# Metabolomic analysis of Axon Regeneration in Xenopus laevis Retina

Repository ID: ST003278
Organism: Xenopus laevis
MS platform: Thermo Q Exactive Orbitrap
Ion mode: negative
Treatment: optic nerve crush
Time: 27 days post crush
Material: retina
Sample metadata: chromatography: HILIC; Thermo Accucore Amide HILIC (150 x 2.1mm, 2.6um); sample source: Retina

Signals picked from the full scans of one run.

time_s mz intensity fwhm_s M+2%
160 126.8799 7.3e3 8 -
160 157.8622 7.3e3 8 -
160 222.8110 7.2e3 16 -
160 182.9879 6.7e3 8 -
160 119.9458 6.6e3 13 -
160 141.8671 6.5e3 12 -
160 248.8870 6.4e3 14 -
160 249.0993 6.3e3 14 -
160 287.0781 6.3e3 19 -
160 224.8266 5.6e3 12 -
160 197.8892 5.6e3 10 -
160 146.9650 5.5e3 17 -
160 148.9056 5.2e3 18 -
160 438.2434 5.0e3 8 -
160 467.7155 4.8e3 10 -
160 238.9315 4.6e3 13 -
160 267.7481 4.5e3 9 -
160 181.8991 4.4e3 14 -
160 150.9406 4.1e3 12 -
160 219.0902 4.1e3 12 -
160 236.0806 4.0e3 13 -
160 300.0314 3.7e3 9 -
160 156.8726 3.6e3 9 -
160 167.9003 3.3e3 15 -
160 182.8994 3.3e3 18 -
160 204.9436 3.1e3 8 -
160 326.8302 3.0e3 17 -
160 182.8098 3.0e3 13 -
160 306.7725 2.9e3 15 -
160 265.8510 2.8e3 16 -
160 177.8441 2.8e3 10 -
160 117.0195 2.6e3 18 -
160 211.8054 2.6e3 6 -
160 267.9530 2.6e3 18 -
160 272.0622 2.5e3 14 -
161 107.9926 2.7e4 9 -
161 118.0035 1.9e4 21 -
161 105.9592 1.9e4 6 -
161 179.8617 1.6e4 15 -
161 146.9074 1.5e4 9 -
161 102.9556 1.4e4 10 -
161 314.1124 1.3e4 14 -
161 118.0134 1.3e4 6 -
161 422.2303 1.1e4 15 -
161 114.9886 1.1e4 71 -
161 384.9357 9.2e3 8 -
161 195.8051 8.6e3 8 -
161 594.3222 8.4e3 50 -
161 121.0032 8.0e3 16 -
161 196.9464 7.6e3 6 -
161 214.8326 6.8e3 16 -
161 130.9556 6.4e3 6 -
161 170.9434 6.4e3 9 -
161 332.9221 6.3e3 9 -
161 200.8712 6.1e3 60 -
161 208.8263 6.1e3 6 -
161 238.8581 5.8e3 16 -
161 104.9527 5.8e3 9 -
161 210.8234 5.5e3 9 -
161 469.7126 5.5e3 10 -
161 408.1791 5.1e3 10 -
161 118.9296 4.9e3 9 -
161 174.8641 4.7e3 15 -
161 107.9846 4.5e3 6 -
161 336.8591 4.4e3 9 -
161 275.8242 4.4e3 20 -
161 110.9326 4.3e3 16 -
161 257.0465 4.0e3 16 -
161 131.0353 3.9e3 7 -
161 264.1355 3.9e3 16 -
161 102.9008 3.8e3 18 -
161 315.7341 3.4e3 17 -
161 197.9627 3.4e3 5 -
161 84.9893 3.4e3 69 -
161 219.8551 3.4e3 10 -
161 239.7930 3.2e3 22 -
161 250.8841 3.1e3 18 -
161 287.1515 2.9e3 29 -
161 250.8002 2.8e3 25 -
161 87.7091 2.7e3 12 -
161 345.9824 2.6e3 15 -
163 107.9926 2.5e4 4 -
163 105.0181 1.2e4 5 -
164 98.9477 2.9e3 17 -
169 197.9225 3.2e3 8 -
170 180.8990 5.3e4 3 -
170 125.8992 4.5e4 10 -
170 139.0010 4.2e4 5 -
170 178.8797 3.4e4 10 -
170 135.9700 3.3e4 8 -
170 142.8956 3.3e4 9 -
170 173.0843 2.8e4 4 -
170 189.9310 2.8e4 4 -
170 336.0780 2.5e4 12 -
170 155.9697 2.4e4 9 -
170 309.9585 2.3e4 9 -
170 214.8795 2.0e4 9 -
170 191.8546 2.0e4 12 -
170 134.8616 1.5e4 8 -
170 102.9556 1.3e4 7 -
170 158.8700 1.3e4 12 -
170 118.0135 1.2e4 14 -
170 232.1089 1.1e4 9 -
170 260.1406 1.1e4 10 -
170 134.8679 1.1e4 6 -
170 162.9021 1.1e4 12 -
170 187.1064 1.1e4 9 -
170 215.1380 1.1e4 8 -
170 135.0037 1.0e4 13 -
170 231.0708 1.0e4 9 -
170 105.0181 9.2e3 4 -
170 213.9821 7.5e3 41 -
170 107.9846 7.3e3 15 -
170 208.9874 6.6e3 122 -
170 209.0613 6.5e3 13 -
170 288.0879 5.7e3 13 -
170 230.7661 5.2e3 7 -
170 163.8462 4.7e3 13 -
170 214.8325 4.7e3 9 -
170 224.0772 4.6e3 10 -
170 165.8358 4.6e3 13 -
170 182.8994 4.0e3 7 -
170 308.7696 3.8e3 10 -
170 172.0794 3.7e3 9 -
170 132.8823 3.7e3 9 -
170 231.9837 3.4e3 9 -
170 172.0637 3.3e3 6 -
170 226.8238 2.8e3 9 -
170 472.0385 2.7e3 14 -
170 239.7931 2.5e3 4 -
170 211.0582 2.4e3 10 -
171 68.9944 2.9e4 5 -
171 132.8698 9.8e3 6 -
171 210.8234 6.3e3 7 -
171 209.0038 5.3e3 14 -
171 486.0684 4.4e3 7 -
171 309.0665 3.4e3 7 -
171 419.0844 3.1e3 13 -
173 148.0065 5.3e4 12 -
173 170.8701 5.3e4 9 -
173 257.8193 5.2e4 7 -
173 158.8458 5.1e4 6 -
173 128.9586 5.0e4 12 -
173 391.1892 5.0e4 9 -
173 255.8222 4.8e4 8 -
173 248.9605 4.7e4 4 -
173 139.0010 4.7e4 7 -
173 173.0843 4.1e4 5 -
173 146.9377 3.8e4 5 -
173 172.8671 3.5e4 9 -
173 186.0014 3.2e4 9 -
173 144.9908 3.2e4 13 -
173 178.8148 3.0e4 8 -
173 235.9259 2.6e4 5 -
173 316.9480 2.6e4 4 -
173 224.8033 2.5e4 7 -
173 218.8168 2.4e4 12 -
173 345.1835 2.4e4 9 -
173 328.1280 2.4e4 9 -
173 220.8140 2.3e4 10 -
173 182.8961 2.2e4 12 -
173 176.8166 2.2e4 9 -
173 166.8324 2.2e4 12 -
173 298.0965 2.1e4 9 71
173 129.9748 2.1e4 12 -
173 107.9926 1.9e4 4 -
173 231.9315 1.7e4 7 -
173 105.9592 1.7e4 9 -
173 259.8164 1.7e4 8 -
173 270.0654 1.7e4 8 -
173 179.9021 1.7e4 8 -
173 197.8122 1.6e4 8 -
173 284.0810 1.4e4 9 -
173 185.8651 1.4e4 9 -
173 126.8799 1.3e4 9 -
173 384.9357 1.3e4 4 -
173 422.2304 1.3e4 8 -
173 314.1125 1.2e4 10 -
173 224.8266 1.2e4 7 -
173 226.8013 1.2e4 10 -
173 169.8732 1.2e4 8 -
173 236.0958 1.2e4 9 -
173 258.9160 1.1e4 9 -
173 264.9346 1.0e4 4 -
173 157.8622 1.0e4 10 -
173 229.7908 1.0e4 8 -
173 325.1844 1.0e4 15 -
173 321.1028 9.9e3 10 -
173 225.8971 9.9e3 9 -
173 188.9326 9.8e3 8 -
173 157.9668 9.8e3 9 -
173 150.9407 9.6e3 5 -
173 159.8779 9.5e3 6 -
173 263.1152 9.5e3 9 -
173 119.9459 9.4e3 8 -
173 182.9879 9.0e3 13 -
173 171.8703 8.5e3 12 -
173 318.0873 8.4e3 12 -
173 215.8681 8.2e3 7 -
173 287.0781 8.2e3 9 -
173 469.7125 7.9e3 10 -
173 248.8870 7.6e3 7 -
173 145.9408 7.6e3 6 -
173 387.0782 7.4e3 12 -
173 216.8766 7.3e3 9 -
173 188.8608 7.2e3 10 -
173 467.7159 7.2e3 10 -
173 104.9527 7.1e3 14 -
173 195.8152 7.0e3 8 -
173 265.8511 6.9e3 5 -
173 181.8992 6.9e3 12 -
173 300.0313 6.9e3 7 -
173 257.0466 6.7e3 10 -
173 275.8242 6.7e3 9 -
173 204.9437 6.6e3 6 -
173 236.0806 6.6e3 12 -
173 249.9419 6.5e3 9 -
173 219.0903 6.4e3 9 -
173 238.9316 6.4e3 9 -
173 273.8274 6.4e3 10 -
173 433.2360 6.3e3 8 -
173 452.9232 6.1e3 6 -
173 252.1087 6.1e3 12 -
173 436.0715 6.1e3 8 -
173 238.8581 6.1e3 9 -
173 194.9238 6.0e3 9 -
173 173.0936 5.8e3 6 -
173 232.7637 5.8e3 12 -
173 429.1449 5.7e3 3 -
173 275.8799 5.7e3 5 -
173 408.1793 5.7e3 13 -
173 234.7612 5.6e3 7 -
173 213.8025 5.6e3 9 -
173 245.7926 5.4e3 5 -
173 117.0182 5.4e3 8 -
173 306.9667 5.4e3 8 -
173 159.8592 5.3e3 9 -
173 140.9118 5.2e3 12 -
173 306.9194 5.2e3 8 -
173 161.8490 5.0e3 9 -
173 124.9539 4.9e3 8 -
173 222.8036 4.8e3 9 -
173 217.8652 4.7e3 13 -
173 228.7985 4.6e3 9 -
173 211.8054 4.6e3 6 -
173 195.8168 4.5e3 8 -
173 335.9986 4.5e3 8 -
173 302.0285 4.4e3 5 -
173 118.9297 4.3e3 9 -
173 265.7501 4.3e3 13 -
173 115.0025 4.2e3 8 -
173 218.8554 4.1e3 6 -
173 163.9073 4.1e3 13 -
173 190.0035 3.9e3 12 -
173 167.9310 3.9e3 12 -
173 272.0624 3.9e3 9 -
173 116.9274 3.6e3 13 -
173 297.1531 3.5e3 26 -
173 156.8722 3.5e3 4 -
173 419.2205 3.5e3 7 -
173 245.9473 3.5e3 8 -
173 211.8304 3.4e3 10 -
173 240.8553 3.4e3 10 -
173 251.1150 3.3e3 10 -
173 256.8222 3.2e3 8 -
173 400.9097 3.1e3 8 -
173 181.8368 3.0e3 6 -
173 337.0814 3.0e3 10 -
173 468.0779 3.0e3 20 -
173 220.0981 2.9e3 5 -
173 233.1123 2.9e3 4 -
173 286.7410 2.8e3 18 -
173 423.2228 2.6e3 15 -
173 993.4982 2.4e3 7 -
173 536.0647 2.4e3 12 -
174 142.8957 3.6e4 5 -
174 125.8980 3.2e4 9 43
174 277.1307 8.7e3 9 -
174 249.0993 7.2e3 9 -
174 202.8020 5.4e3 12 -
174 161.8644 2.7e3 9 -
175 160.8428 2.1e4 6 -
175 197.8030 1.2e4 9 -
175 195.8055 6.3e3 16 -
175 177.8441 4.9e3 9 -
175 145.9488 3.3e3 14 -
175 172.1476 2.6e3 6 -
177 197.9627 3.3e3 12 -
177 87.7110 2.5e3 12 -
179 107.9927 4.9e4 4 -
179 93.0067 4.9e4 4 -
179 142.8956 2.9e4 6 -
179 91.0038 2.2e4 6 -
179 219.8551 8.9e3 15 -
179 221.8521 8.2e3 8 -
179 130.9556 5.7e3 5 -
179 88.0027 5.3e3 7 -
179 789.3593 3.5e3 13 -
179 87.7067 3.4e3 15 -
183 172.0941 2.5e3 18 -
185 307.9609 5.5e4 4 -
185 170.8701 5.1e4 4 -
185 255.8222 5.0e4 4 -
185 257.8193 4.9e4 4 -
185 128.9585 4.8e4 4 -
185 386.0747 4.7e4 9 -
185 180.9724 4.5e4 4 -
185 391.1891 4.5e4 8 -
185 158.8459 4.3e4 4 -
185 142.8957 4.2e4 3 -
185 139.0009 4.2e4 5 -
185 144.9908 4.1e4 15 -
185 441.6814 4.1e4 7 -
185 248.9605 3.7e4 4 -
185 178.8797 3.6e4 9 -
185 172.8671 3.5e4 4 -
185 186.0013 3.5e4 4 -
185 439.6844 3.3e4 7 -
185 135.9700 3.2e4 3 -
185 194.9880 3.2e4 54 -
185 178.9766 3.1e4 25 -
185 189.9310 2.9e4 4 -
185 168.9885 2.9e4 139 -
185 191.8546 2.8e4 4 -
185 166.8324 2.6e4 4 -
185 443.6785 2.5e4 4 -
185 224.8033 2.4e4 3 -
185 298.0965 2.3e4 4 -
185 344.9791 2.2e4 142 -
185 220.8139 2.1e4 7 -
185 102.9556 2.1e4 4 -
185 214.8796 2.1e4 4 -
185 345.1834 2.0e4 8 -
185 418.0809 2.0e4 8 -
185 206.0124 2.0e4 8 -
185 177.8647 1.9e4 14 -
185 153.9912 1.9e4 38 -
185 259.8164 1.9e4 4 -
185 118.0035 1.9e4 22 -
185 105.9592 1.9e4 5 -
185 294.9822 1.8e4 109 -
185 437.6875 1.8e4 4 -
185 270.0653 1.8e4 4 -
185 163.8387 1.7e4 4 -
185 309.9585 1.7e4 4 -
185 164.0040 1.7e4 7 -
185 197.8121 1.7e4 7 -
185 316.9480 1.7e4 4 -
185 179.9021 1.6e4 4 -
185 185.8651 1.6e4 4 -
185 129.9748 1.5e4 4 -
185 118.0135 1.5e4 4 -
185 241.7576 1.5e4 7 -
185 284.0810 1.5e4 4 -
185 146.9377 1.5e4 4 -
185 222.0800 1.5e4 9 -
185 262.9760 1.4e4 85 -
185 105.0182 1.4e4 7 -
185 469.7128 1.4e4 4 -
185 182.8960 1.3e4 4 -
185 260.1405 1.3e4 4 -
185 226.8012 1.2e4 4 -
185 157.9667 1.1e4 5 -
185 192.9283 1.1e4 4 -
185 219.8552 1.1e4 5 -
185 467.7156 1.1e4 4 -
185 231.9315 1.1e4 4 -
185 277.1307 1.0e4 4 -
185 471.7096 9.7e3 6 -
185 159.8443 9.5e3 5 -
185 157.8622 9.5e3 4 -
185 246.1247 9.4e3 9 -
185 169.8732 9.2e3 7 -
185 209.0613 8.6e3 4 -
185 215.1379 8.4e3 9 -
185 265.1480 8.2e3 41 -
185 222.8295 8.1e3 4 -
185 128.9319 7.8e3 8 -
185 258.9160 7.8e3 5 -
185 362.9698 7.7e3 94 -
185 180.9886 7.6e3 88 -
185 126.8799 7.4e3 4 -
185 257.0465 7.4e3 4 -
185 249.0992 7.3e3 8 -
185 150.9407 7.2e3 6 -
185 146.9650 7.1e3 5 -
185 203.8440 7.0e3 4 -
185 140.9118 6.9e3 6 -
185 124.9540 6.9e3 6 -
185 104.9527 6.5e3 6 -
185 204.9435 6.4e3 7 -
185 238.8581 6.4e3 5 -
185 216.8767 6.4e3 6 -
185 159.8779 6.3e3 6 -
185 210.8234 6.3e3 4 -
185 196.9465 6.3e3 4 -
185 423.2073 6.2e3 5 -
185 197.8892 6.2e3 7 -
185 141.8670 6.2e3 6 -
185 177.8441 6.1e3 4 -
